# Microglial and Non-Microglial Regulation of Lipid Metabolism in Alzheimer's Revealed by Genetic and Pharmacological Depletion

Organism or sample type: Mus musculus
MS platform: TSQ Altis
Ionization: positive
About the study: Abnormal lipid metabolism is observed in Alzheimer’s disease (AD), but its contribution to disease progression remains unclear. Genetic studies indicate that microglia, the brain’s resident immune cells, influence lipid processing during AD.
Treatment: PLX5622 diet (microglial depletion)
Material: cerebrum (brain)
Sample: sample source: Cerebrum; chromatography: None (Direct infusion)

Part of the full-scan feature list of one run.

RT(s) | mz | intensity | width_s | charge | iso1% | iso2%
35 | 884.6 | 3.5e5 | 15 | - | - | -
35 | 992.7 | 3.5e5 | 284 | - | - | -
35 | 880.7 | 3.4e5 | 19 | - | - | -
35 | 896.2 | 3.1e5 | 19 | - | - | -
36 | 747.8 | 1.1e6 | 5 | - | - | -
36 | 751.6 | 7.1e5 | 306 | - | - | -
36 | 656.7 | 3.0e5 | 9 | - | - | -
36 | 940.8 | 2.9e5 | 295 | - | - | -
37 | 651.3 | 4.1e5 | 18 | - | - | -
37 | 866.9 | 3.3e5 | 17 | - | - | -
37 | 930.5 | 3.0e5 | 280 | - | - | -
37 | 559.3 | 3.0e5 | 30 | - | - | -
37 | 965.1 | 2.8e5 | 293 | - | - | -
37 | 947.2 | 2.7e5 | 44 | - | - | -
37 | 648.6 | 2.7e5 | 10 | - | - | -
38 | 532.4 | 4.1e5 | 28 | - | - | -
38 | 969.0 | 3.5e5 | 4 | - | - | -
38 | 986.6 | 3.2e5 | 17 | - | - | -
38 | 881.5 | 3.1e5 | 23 | - | - | -
38 | 972.0 | 2.7e5 | 271 | - | - | -
39 | 730.5 | 7.0e5 | 279 | - | - | -
39 | 617.1 | 3.8e5 | 9 | - | - | -
39 | 690.7 | 3.4e5 | 15 | - | - | -
39 | 973.6 | 3.3e5 | 303 | - | - | -
39 | 728.9 | 3.2e5 | 7 | - | - | -
39 | 931.7 | 3.1e5 | 283 | - | - | -
39 | 933.4 | 3.0e5 | 305 | - | - | -
39 | 909.5 | 2.9e5 | 17 | - | - | -
39 | 604.0 | 2.8e5 | 15 | - | - | -
40 | 661.7 | 4.6e5 | 19 | - | - | -
40 | 940.2 | 2.9e5 | 8 | - | - | -
40 | 962.2 | 2.8e5 | 30 | - | - | -
40 | 861.8 | 2.7e5 | 6 | - | - | -
40 | 956.6 | 2.7e5 | 21 | - | - | -
41 | 892.2 | 2.8e5 | 20 | - | - | -
42 | 870.4 | 5.4e5 | 8 | - | - | -
42 | 951.4 | 3.7e5 | 14 | 1 | 82 | -
42 | 719.2 | 3.2e5 | 14 | - | - | -
42 | 945.8 | 3.0e5 | 266 | - | - | -
42 | 950.6 | 2.8e5 | 12 | - | - | -
42 | 894.2 | 2.7e5 | 5 | - | - | -
43 | 749.7 | 8.4e5 | 6 | - | - | -
43 | 901.7 | 3.3e5 | 279 | 1 | 56 | -
43 | 877.3 | 3.1e5 | 20 | - | - | -
43 | 951.1 | 2.7e5 | 263 | - | - | -
44 | 707.5 | 5.5e5 | 27 | - | - | -
44 | 689.0 | 3.4e5 | 11 | - | - | -
44 | 904.5 | 3.3e5 | 262 | - | - | -
44 | 868.6 | 2.9e5 | 9 | - | - | -
44 | 921.4 | 2.8e5 | 23 | - | - | -
45 | 914.0 | 5.5e5 | 10 | - | - | -
45 | 633.5 | 3.9e5 | 262 | - | - | -
45 | 550.3 | 3.4e5 | 25 | - | - | -
45 | 918.6 | 3.4e5 | 46 | - | - | -
45 | 928.4 | 2.8e5 | 26 | - | - | -
45 | 927.5 | 2.8e5 | 33 | - | - | -
45 | 901.0 | 2.8e5 | 270 | - | - | -
45 | 656.9 | 2.8e5 | 4 | - | - | -
45 | 888.3 | 2.7e5 | 268 | - | - | -
46 | 826.5 | 6.6e5 | 14 | - | - | -
46 | 600.9 | 4.0e5 | 8 | - | - | -
46 | 895.6 | 3.5e5 | 53 | - | - | -
46 | 952.8 | 3.3e5 | 284 | 1 | 84 | -
46 | 688.1 | 3.2e5 | 9 | - | - | -
46 | 882.9 | 2.9e5 | 281 | - | - | -
46 | 885.1 | 2.7e5 | 268 | - | - | -
47 | 569.5 | 3.3e5 | 19 | - | - | -
47 | 992.1 | 3.0e5 | 38 | - | - | -
47 | 978.2 | 2.8e5 | 13 | - | - | -
48 | 915.0 | 4.6e5 | 9 | - | - | -
48 | 852.4 | 3.6e5 | 19 | - | - | -
49 | 969.8 | 4.4e5 | 27 | 1 | 66 | -
49 | 906.7 | 3.8e5 | 282 | - | - | -
49 | 995.9 | 2.8e5 | 267 | - | - | -
50 | 645.6 | 4.3e5 | 13 | - | - | -
50 | 943.7 | 3.5e5 | 293 | - | - | -
50 | 643.5 | 3.4e5 | 36 | - | - | -
50 | 902.5 | 3.4e5 | 10 | 1 | 69 | -
50 | 986.0 | 3.1e5 | 278 | 1 | 88 | -
50 | 575.4 | 3.0e5 | 15 | - | - | -
50 | 671.7 | 2.8e5 | 264 | - | - | -
50 | 908.1 | 2.8e5 | 264 | - | - | -
51 | 745.7 | 4.5e5 | 14 | - | - | -
51 | 691.4 | 4.1e5 | 263 | - | - | -
51 | 669.4 | 4.0e5 | 288 | - | - | -
51 | 729.7 | 3.6e5 | 257 | - | - | -
51 | 633.2 | 3.4e5 | 11 | - | - | -
51 | 927.3 | 3.1e5 | 266 | - | - | -
51 | 911.9 | 2.9e5 | 13 | - | - | -
52 | 863.7 | 3.4e5 | 281 | - | - | -
52 | 869.0 | 3.2e5 | 12 | - | - | -
52 | 895.4 | 3.1e5 | 270 | - | - | -
52 | 903.6 | 3.0e5 | 284 | - | - | -
52 | 963.6 | 2.9e5 | 258 | - | - | -
52 | 960.6 | 2.8e5 | 266 | - | - | -
53 | 731.6 | 6.8e5 | 262 | - | - | -
53 | 928.7 | 3.9e5 | 273 | 1 | 83 | -
53 | 827.0 | 3.9e5 | 254 | - | - | -
53 | 899.3 | 3.6e5 | 9 | - | - | -
53 | 589.3 | 3.6e5 | 16 | - | - | -
53 | 729.0 | 3.2e5 | 10 | - | - | -
53 | 905.7 | 3.1e5 | 21 | - | - | -
53 | 994.1 | 3.1e5 | 269 | - | - | -
53 | 659.4 | 3.0e5 | 274 | - | - | -
53 | 956.1 | 2.9e5 | 39 | - | - | -
53 | 544.2 | 2.7e5 | 21 | - | - | -
54 | 884.3 | 3.6e5 | 263 | - | - | -
54 | 690.6 | 3.4e5 | 263 | - | - | -
54 | 611.2 | 2.9e5 | 14 | - | - | -
55 | 566.3 | 4.6e5 | 28 | - | - | -
55 | 716.5 | 3.9e5 | 252 | - | - | -
55 | 703.1 | 3.1e5 | 251 | - | - | -
55 | 898.2 | 3.1e5 | 272 | - | - | -
55 | 531.9 | 3.0e5 | 10 | - | - | -
55 | 923.7 | 2.9e5 | 268 | 1 | 88 | -
55 | 939.9 | 2.8e5 | 266 | - | - | -
55 | 879.0 | 2.8e5 | 11 | - | - | -
56 | 749.4 | 8.7e5 | 262 | - | - | -
56 | 651.5 | 4.2e5 | 275 | - | - | -
56 | 891.6 | 3.4e5 | 271 | - | - | -
56 | 969.4 | 3.1e5 | 251 | - | - | -
56 | 671.3 | 3.1e5 | 251 | - | - | -
56 | 872.5 | 3.1e5 | 274 | - | - | -
56 | 859.4 | 3.1e5 | 292 | - | - | -
56 | 991.0 | 2.8e5 | 279 | - | - | -
57 | 777.6 | 1.2e6 | 354 | - | - | -
57 | 617.7 | 3.7e5 | 266 | - | - | -
57 | 719.2 | 3.6e5 | 250 | - | - | -
57 | 915.2 | 3.6e5 | 247 | - | - | -
57 | 925.8 | 3.0e5 | 258 | - | - | -
57 | 921.4 | 2.9e5 | 264 | - | - | -
58 | 613.1 | 3.5e5 | 255 | - | - | -
58 | 916.8 | 3.3e5 | 282 | - | - | -
58 | 880.3 | 3.1e5 | 260 | - | - | -
58 | 649.1 | 3.1e5 | 263 | - | - | -
58 | 998.5 | 3.0e5 | 251 | - | - | -
58 | 976.5 | 2.9e5 | 279 | 1 | 88 | -
58 | 911.1 | 2.8e5 | 265 | - | - | -
59 | 735.7 | 7.8e5 | 256 | - | - | -
59 | 828.6 | 6.1e5 | 297 | - | - | -
59 | 574.3 | 3.3e5 | 8 | - | - | -
59 | 858.6 | 3.3e5 | 298 | - | - | -
59 | 623.9 | 3.2e5 | 247 | - | - | -
59 | 689.7 | 3.1e5 | 264 | - | - | -
59 | 961.7 | 2.7e5 | 350 | 1 | 93 | -
60 | 864.2 | 3.6e5 | 247 | - | - | -
60 | 645.6 | 3.5e5 | 252 | - | - | -
60 | 971.7 | 2.8e5 | 276 | - | - | -
60 | 905.2 | 2.7e5 | 247 | - | - | -
301 | 723.3 | 1.2e6 | 251 | - | - | -
301 | 750.8 | 5.5e5 | 250 | - | - | -
301 | 844.8 | 4.0e5 | 268 | - | - | -
301 | 871.3 | 2.9e5 | 250 | - | - | -
301 | 994.7 | 2.8e5 | 352 | - | - | -
302 | 912.1 | 2.7e5 | 255 | - | - | -
303 | 654.8 | 3.1e5 | 7 | - | - | -
303 | 951.9 | 2.8e5 | 275 | - | - | -
304 | 991.7 | 3.1e5 | 270 | - | - | -
305 | 621.9 | 2.7e5 | 7 | - | - | -
306 | 687.5 | 3.8e5 | 300 | - | - | -
307 | 896.9 | 2.9e5 | 269 | - | - | -
307 | 886.4 | 2.7e5 | 10 | - | - | -
308 | 837.2 | 3.6e5 | 5 | - | - | -
308 | 910.3 | 2.8e5 | 283 | - | - | -
308 | 950.4 | 2.8e5 | 274 | - | - | -
309 | 823.1 | 3.5e5 | 17 | - | - | -
309 | 623.1 | 2.9e5 | 9 | - | - | -
309 | 731.5 | 5.0e5 | 496 | 1 | 72 | -
309 | 876.6 | 3.4e5 | 295 | 1 | 76 | -
309 | 920.9 | 2.7e5 | 11 | - | - | -
310 | 941.6 | 2.9e5 | 260 | - | - | -
311 | 884.7 | 4.5e5 | 268 | - | - | -
312 | 822.4 | 6.5e5 | 10 | - | - | -
312 | 829.0 | 3.8e5 | 11 | - | - | -
313 | 990.6 | 2.9e5 | 29 | - | - | -
313 | 629.5 | 4.1e5 | 12 | - | - | -
313 | 892.4 | 2.8e5 | 15 | - | - | -
314 | 828.3 | 4.8e5 | 6 | - | - | -
314 | 913.6 | 4.4e5 | 11 | - | - | -
315 | 749.7 | 5.4e5 | 6 | - | - | -
315 | 899.0 | 3.7e5 | 7 | - | - | -
315 | 826.2 | 2.9e5 | 5 | - | - | -
315 | 691.7 | 2.7e5 | 7 | - | - | -
316 | 603.9 | 3.3e5 | 8 | - | - | -
316 | 869.3 | 3.3e5 | 12 | - | - | -
316 | 889.7 | 3.0e5 | 22 | - | - | -
317 | 729.9 | 3.1e5 | 13 | - | - | -
317 | 885.7 | 3.0e5 | 18 | - | - | -
317 | 878.3 | 2.7e5 | 6 | - | - | -
317 | 930.9 | 2.7e5 | 310 | - | - | -
317 | 915.8 | 3.6e5 | 327 | - | - | -
317 | 711.9 | 3.4e5 | 13 | - | - | -
317 | 902.4 | 3.0e5 | 31 | - | - | -
317 | 717.9 | 2.8e5 | 15 | - | - | -
317 | 965.0 | 2.8e5 | 36 | 1 | 87 | -
317 | 966.8 | 2.7e5 | 63 | - | - | -
317 | 896.1 | 2.7e5 | 20 | - | - | -
319 | 678.8 | 4.8e5 | 6 | - | - | -
319 | 852.2 | 3.9e5 | 22 | - | - | -
319 | 935.8 | 2.8e5 | 107 | - | - | -
